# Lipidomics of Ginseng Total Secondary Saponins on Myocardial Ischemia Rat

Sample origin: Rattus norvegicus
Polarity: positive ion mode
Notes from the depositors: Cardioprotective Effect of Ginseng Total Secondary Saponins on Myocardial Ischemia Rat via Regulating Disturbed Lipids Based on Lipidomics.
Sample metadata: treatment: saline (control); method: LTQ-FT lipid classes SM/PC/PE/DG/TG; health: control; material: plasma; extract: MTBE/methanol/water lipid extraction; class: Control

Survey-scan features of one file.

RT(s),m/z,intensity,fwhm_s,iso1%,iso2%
198,679.512,2.3e4,5,31,-
198,701.494,2.3e4,8,40,-
204,814.578,1.8e4,7,48,-
291,412.246,2.8e4,5,-,-
292,702.497,6.2e3,11,-,-
300,412.246,5.8e5,4,18,1
300,823.484,5.8e4,4,-,-
300,434.228,3.1e4,5,17,-
302,679.511,1.3e4,8,-,-
303,701.494,1.8e4,16,42,-
303,814.578,1.3e4,19,47,-
322,426.321,9.6e4,3,26,-
323,679.512,1.1e4,9,38,-
329,590.238,3.9e4,5,39,-
384,594.161,3.7e4,5,29,-
385,702.497,6.2e3,14,-,-
402,814.578,7.7e3,19,-,-
415,479.262,3.9e4,5,30,-
415,474.306,1.4e4,5,-,-
415,457.280,1.2e4,5,-,-
419,468.309,2.1e4,7,25,-
427,542.324,2.0e4,5,31,-
427,494.324,1.1e4,7,21,-
432,518.324,1.3e4,7,31,-
439,494.324,1.5e5,7,26,2
439,814.578,2.5e4,16,40,-
439,516.306,1.0e4,5,28,-
439,680.515,6.5e3,14,-,-
439,792.596,6.4e3,7,-,-
440,701.493,3.3e4,33,40,9
448,568.340,3.8e4,5,-,-
449,520.340,2.3e5,7,26,-
449,542.322,1.4e4,6,25,37
452,545.343,6.8e4,5,9,-
453,482.324,7.5e4,6,25,-
453,566.322,1.2e4,5,-,-
457,568.340,2.4e5,5,32,6
457,590.321,1.7e4,4,-,-
457,508.340,9.8e3,5,-,-
459,520.340,1.1e6,7,28,3
459,1039.673,6.9e4,6,69,-
459,542.322,3.1e4,7,-,-
461,1063.673,1.2e5,6,46,-
461,520.358,1.0e4,8,-,-
461,520.314,6.8e3,8,-,-
462,544.340,1.2e6,6,29,4
462,1087.674,5.8e4,6,74,-
462,520.306,7.2e3,10,-,-
467,566.322,2.3e4,11,-,-
467,502.293,2.1e4,3,-,-
467,478.293,1.9e4,3,-,-
469,508.340,5.9e4,7,29,-
469,1015.673,6.2e3,6,-,-
471,496.340,6.6e5,8,26,2
472,991.673,3.7e4,6,51,-
472,518.322,3.2e4,7,-,-
472,498.283,9.2e3,7,-,-
475,570.355,4.1e4,5,27,-
475,485.287,1.9e4,5,26,-
475,502.314,1.1e4,6,-,-
476,507.269,6.2e3,4,-,-
477,701.493,2.4e4,8,35,-
477,679.511,2.0e4,8,44,-
477,792.595,1.2e4,12,-,-
478,814.577,1.6e4,6,49,-
478,400.342,1.1e4,7,-,-
478,454.293,1.1e4,5,-,-
482,518.322,4.7e4,7,27,-
482,498.346,4.4e4,3,-,-
484,496.327,4.7e4,6,33,-
484,496.319,2.6e4,7,-,-
484,496.306,1.1e4,9,-,-
484,496.297,9.7e3,7,-,-
484,496.281,9.0e3,9,-,-
484,992.585,1.3e4,6,-,-
485,496.340,2.9e6,7,24,3
485,991.672,8.7e5,6,50,16
485,980.620,1.1e5,5,53,-
486,485.287,6.2e4,7,21,-
486,546.356,2.6e4,14,-,-
487,502.314,2.4e4,5,-,-
489,949.625,4.4e4,5,-,-
492,454.293,4.8e4,6,-,-
494,426.358,6.6e3,7,-,-
496,792.595,1.0e4,9,44,-
498,538.350,6.4e4,7,28,-
498,480.309,1.4e4,6,-,-
500,544.337,3.0e4,5,-,-
501,522.355,9.4e5,8,26,3
501,1043.705,3.5e4,7,66,-
502,511.303,2.2e5,9,33,-
502,528.330,1.4e5,6,22,-
502,1032.652,8.2e4,6,49,14
502,1021.600,2.8e4,6,-,-
502,1038.626,2.8e4,6,-,-
502,523.345,7.7e3,10,-,-
502,522.375,6.9e3,9,-,-
503,493.293,3.7e4,10,-,-
507,482.360,9.2e4,7,29,-
508,480.345,1.7e4,5,-,-
508,990.605,1.6e4,6,57,-
508,533.285,1.4e4,6,-,-
509,1001.658,7.5e3,5,-,-
510,480.309,1.1e5,6,27,-
510,403.233,4.9e4,5,-,-
510,425.215,1.6e4,9,-,-
510,792.596,1.1e4,18,-,-
510,572.371,1.1e4,6,-,-
511,827.440,1.1e4,8,-,-
514,702.442,2.1e4,6,38,-
514,707.397,2.0e4,6,33,-
517,510.355,1.8e5,7,24,2
517,532.338,1.2e4,7,-,-
519,548.371,4.6e4,6,26,-
520,564.366,1.1e4,8,-,-
521,701.493,3.1e4,29,38,-
521,815.581,8.8e3,38,31,-
522,508.376,5.6e4,7,28,-
528,552.366,2.8e4,7,30,-
532,536.371,9.2e3,8,-,-
534,679.511,2.5e4,40,-,-
534,792.595,1.2e4,6,-,-
535,524.371,6.6e5,7,26,3
536,1047.736,2.5e4,6,72,-
536,547.356,9.3e3,8,-,-
540,680.514,1.1e4,6,-,-
541,814.578,2.1e4,7,-,-
545,546.353,5.9e4,8,-,-
545,793.599,7.3e3,16,-,-
548,524.371,2.6e6,8,25,3
549,1047.736,4.9e5,6,59,21
550,524.357,6.9e4,8,29,-
550,524.385,2.2e4,7,-,-
550,524.395,2.1e4,6,-,-
550,524.341,1.2e4,9,-,-
550,524.330,1.0e4,8,-,-
550,524.429,9.4e3,8,-,-
550,524.294,9.2e3,7,-,-
551,524.335,8.0e3,8,-,-
553,1089.747,1.4e5,4,58,-
556,566.365,1.2e5,5,-,-
556,566.346,1.9e4,12,-,-
558,1131.758,6.0e5,6,62,24
559,566.381,4.8e6,9,29,4
559,567.369,4.4e4,8,-,-
560,566.463,1.3e4,10,-,-
562,550.387,3.7e4,5,-,-
562,566.441,1.4e4,5,-,-
563,566.272,7.5e3,6,-,-
567,525.375,6.7e3,10,-,-
571,510.392,2.1e4,6,-,-
573,588.363,2.3e5,6,27,-
574,604.337,1.4e4,5,-,-
577,560.369,1.6e4,5,-,-
578,538.387,7.5e4,6,28,-
579,930.578,2.4e4,5,51,-
581,793.599,7.6e3,10,-,-
584,580.397,8.4e4,7,37,-
585,602.379,6.0e4,9,-,-
588,588.410,1.2e4,10,60,-
588,618.352,1.0e4,6,-,-
589,701.493,1.8e5,10,41,-
589,814.577,1.5e5,9,43,11
589,524.371,2.5e4,7,24,-
589,927.662,2.5e4,8,57,-
589,603.382,2.2e4,8,-,-
590,588.363,4.6e5,5,28,4
590,604.337,5.8e4,5,23,-
590,546.353,5.7e4,5,-,-
590,518.322,2.4e4,4,-,-
590,830.551,1.0e4,8,-,-
590,696.538,9.2e3,9,-,-
603,654.331,3.1e4,5,35,-
603,705.342,1.6e4,5,34,-
604,439.133,1.9e4,6,-,-
604,441.132,7.8e3,3,-,-
605,552.402,3.7e4,6,30,-
608,594.413,3.6e4,6,28,-
609,425.215,7.9e3,13,-,-
614,578.418,6.7e4,6,33,-
614,600.400,1.4e4,5,-,-
614,616.394,1.2e4,7,-,-
615,588.364,1.5e5,7,29,-
615,814.578,1.1e5,6,43,-
615,524.371,5.5e4,9,25,-
615,927.662,1.5e4,7,-,-
615,546.353,1.4e4,7,-,-
615,604.338,7.4e3,6,-,-
616,566.382,1.9e5,9,28,3
616,496.340,2.6e4,9,-,-
623,538.423,3.8e4,6,30,-
625,701.493,2.2e5,9,-,-
625,679.511,7.7e4,16,40,-
625,792.595,4.0e4,6,51,-
625,546.353,2.6e4,5,-,-
625,560.405,1.7e4,4,-,-
625,604.434,1.5e4,7,-,-
626,588.364,2.1e5,6,32,-
626,927.662,2.7e4,7,49,-
626,809.622,1.2e4,9,-,-
